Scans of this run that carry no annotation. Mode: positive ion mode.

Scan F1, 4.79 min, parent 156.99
72.938 [3]  74.938 [31]  78.997 [4]  92.948 [10]  97.008 [8]  106.992 [20]  115.964 [100]  125.002 [24]  133.974 [21]

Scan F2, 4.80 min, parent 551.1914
55.018 [64]  97.065 [73]  109.065 [46]  125.060 [77]  153.054 [100]  171.065 [93]  381.134 [31]  407.113 [27]  515.169 [46]  533.177 [62]

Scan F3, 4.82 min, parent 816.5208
64.008 [12]  64.011 [95]  269.780 [7]  602.348 [10]  716.464 [44]  744.461 [90]  745.459 [22]  788.522 [27]  798.508 [12]  816.518 [100]

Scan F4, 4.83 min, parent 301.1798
95.086 [6]  107.086 [7]  109.101 [6]  121.101 [7]  149.060 [11]  171.117 [8]  175.112 [9]  199.112 [9]  241.195 [10]  301.180 [100]

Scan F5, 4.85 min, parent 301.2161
95.086 [54]  107.086 [60]  109.101 [52]  133.101 [46]  149.060 [71]  171.117 [56]  175.112 [66]  199.112 [100]  241.195 [73]  301.214 [55]

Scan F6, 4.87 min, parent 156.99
74.938 [30]  78.998 [3]  92.948 [10]  97.008 [7]  106.992 [19]  115.964 [100]  125.003 [25]  133.975 [19]

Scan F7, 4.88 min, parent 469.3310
95.086 [100]  107.086 [80]  109.101 [59]  119.085 [41]  121.101 [74]  135.117 [64]  151.111 [57]  159.117 [50]  161.132 [52]  173.132 [55]

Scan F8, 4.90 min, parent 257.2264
81.070 [22]  95.086 [35]  109.101 [30]  135.117 [29]  147.117 [23]  149.132 [23]  161.132 [27]  175.148 [42]  201.164 [43]  257.226 [100]

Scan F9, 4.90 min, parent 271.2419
81.070 [59]  95.086 [70]  109.101 [49]  121.101 [32]  135.117 [31]  149.133 [36]  161.132 [53]  175.148 [55]  189.164 [34]  271.242 [100]

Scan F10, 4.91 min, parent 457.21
95.086 [4]  109.102 [4]  416.187 [16]  433.202 [3]  434.199 [100]  435.202 [15]

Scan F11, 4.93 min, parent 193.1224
93.070 [3]  105.070 [13]  107.086 [6]  119.086 [12]  147.117 [100]  148.120 [6]  165.127 [5]  193.122 [7]

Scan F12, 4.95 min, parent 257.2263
81.070 [24]  95.086 [32]  109.101 [29]  135.117 [32]  147.117 [23]  149.132 [22]  161.132 [26]  175.148 [39]  201.163 [42]  257.226 [100]

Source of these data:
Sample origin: Euphorbiaceae
Acquired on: Q-Exactive Plus
Preparation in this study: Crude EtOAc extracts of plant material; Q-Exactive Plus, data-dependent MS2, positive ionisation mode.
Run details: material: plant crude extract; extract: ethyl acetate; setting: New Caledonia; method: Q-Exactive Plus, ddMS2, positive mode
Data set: New Caledonian Euphorbiaceae part1
Tags: euphorbiaceae, new-caledonia
